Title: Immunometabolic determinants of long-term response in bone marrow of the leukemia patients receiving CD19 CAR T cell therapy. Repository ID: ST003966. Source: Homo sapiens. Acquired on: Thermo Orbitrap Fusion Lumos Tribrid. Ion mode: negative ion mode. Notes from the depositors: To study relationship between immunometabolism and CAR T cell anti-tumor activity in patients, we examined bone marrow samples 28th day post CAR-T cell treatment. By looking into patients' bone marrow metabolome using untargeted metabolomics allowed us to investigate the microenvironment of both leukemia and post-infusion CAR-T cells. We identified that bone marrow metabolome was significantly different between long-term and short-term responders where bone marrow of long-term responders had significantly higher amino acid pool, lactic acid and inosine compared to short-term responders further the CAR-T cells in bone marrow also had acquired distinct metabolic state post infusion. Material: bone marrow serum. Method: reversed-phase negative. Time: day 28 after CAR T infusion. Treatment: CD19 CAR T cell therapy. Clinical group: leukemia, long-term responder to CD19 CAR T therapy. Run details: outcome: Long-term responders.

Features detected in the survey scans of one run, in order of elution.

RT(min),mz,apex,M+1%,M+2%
11.39,236.9960,4.8e5,-,-
11.39,317.0231,4.2e5,-,-
11.40,419.0329,1.2e6,-,-
11.40,273.0165,1.2e6,-,-
11.40,322.9941,1.1e6,-,-
11.40,403.0208,1.1e6,-,-
11.40,443.0152,9.8e5,-,-
11.40,411.3485,9.8e5,-,-
11.40,457.0310,6.7e5,-,-
11.40,293.0034,6.5e5,-,-
11.40,223.0199,6.5e5,-,-
11.40,265.0102,5.0e5,-,-
11.40,594.4825,4.5e5,-,-
11.40,414.9844,3.9e5,-,-
11.40,593.0249,3.6e5,-,-
11.41,411.0085,1.0e6,-,-
11.41,477.0374,7.2e5,-,-
11.41,439.3798,6.2e5,-,-
11.41,245.0034,5.4e5,-,-
11.41,639.0288,4.8e5,-,-
11.41,625.0501,4.6e5,-,-
11.41,494.9905,4.2e5,-,-
11.42,301.0103,7.4e5,-,-
11.42,633.0366,6.0e5,-,-
11.42,651.0274,3.8e5,-,-
11.43,445.0118,1.2e6,-,-
11.43,449.3640,1.1e6,-,-
11.43,365.0045,1.1e6,-,-
11.43,334.9949,1.1e6,-,-
11.43,385.0105,1.0e6,-,-
11.43,533.0426,9.8e5,-,-
11.43,346.9945,9.7e5,-,-
11.43,286.9935,9.6e5,-,-
11.43,345.0158,9.1e5,-,-
11.43,523.0222,9.0e5,-,-
11.43,333.0171,9.0e5,-,-
11.43,507.0279,8.9e5,-,-
11.43,113.9262,8.5e5,-,-
11.43,461.0247,8.3e5,-,-
11.43,136.8917,8.2e5,-,-
11.43,409.0118,8.0e5,-,-
11.43,499.2929,7.9e5,-,-
11.43,128.9285,7.5e5,-,-
11.43,335.0137,7.2e5,-,-
11.43,493.0310,6.9e5,-,-
11.43,363.0267,6.9e5,-,-
11.43,515.0517,6.5e5,-,-
11.43,130.9290,6.2e5,-,-
11.43,299.0135,6.1e5,-,-
11.43,331.0206,6.0e5,-,-
11.43,505.0318,5.9e5,-,-
11.43,480.3098,5.8e5,-,-
11.43,411.0270,5.8e5,-,-
11.43,154.9926,5.8e5,-,-
11.43,117.9190,5.8e5,-,-
11.43,395.0334,5.8e5,-,-
11.43,191.0136,5.5e5,-,-
11.43,102.9320,5.4e5,-,-
11.43,273.1343,5.2e5,-,-
11.43,187.0612,5.2e5,-,-
11.43,433.0300,5.2e5,-,-
11.43,443.0338,5.1e5,-,-
11.43,164.9968,5.0e5,-,-
11.43,210.9997,4.9e5,-,-
11.43,455.0343,4.8e5,-,-
11.43,307.0189,4.7e5,-,-
11.43,597.0555,4.7e5,-,-
11.43,375.0262,4.7e5,-,-
11.43,621.0386,4.7e5,-,-
11.43,273.0979,4.6e5,-,-
11.43,229.1082,4.6e5,-,-
11.43,441.0368,4.5e5,-,-
11.43,271.2278,4.1e5,-,-
11.43,277.0101,4.1e5,-,-
11.43,407.0338,3.7e5,-,-
11.43,497.0610,3.5e5,-,-
11.44,377.0043,1.0e6,-,-
11.44,413.0245,1.0e6,-,-
11.44,499.0210,9.6e5,-,-
11.44,118.9269,9.6e5,-,-
11.44,349.0109,9.2e5,-,-
11.44,350.9889,8.3e5,-,-
11.44,441.0186,8.1e5,-,-
11.44,473.0249,7.8e5,-,-
11.44,393.0172,7.8e5,-,-
11.44,142.9290,6.3e5,-,-
11.44,423.3485,6.1e5,-,-
11.44,287.1136,6.0e5,-,-
11.44,231.0874,5.6e5,-,-
11.44,521.4210,5.4e5,-,-
11.44,587.0361,5.1e5,-,-
11.44,525.0374,4.3e5,-,-
11.44,423.0275,4.3e5,-,-
11.44,287.0322,4.1e5,-,-
11.44,257.1030,4.1e5,-,-
11.44,492.9935,4.0e5,-,-
11.45,479.0338,1.1e6,-,-
11.45,561.0371,1.0e6,-,-
11.45,483.0454,9.5e5,-,-
11.45,565.0491,7.3e5,-,-
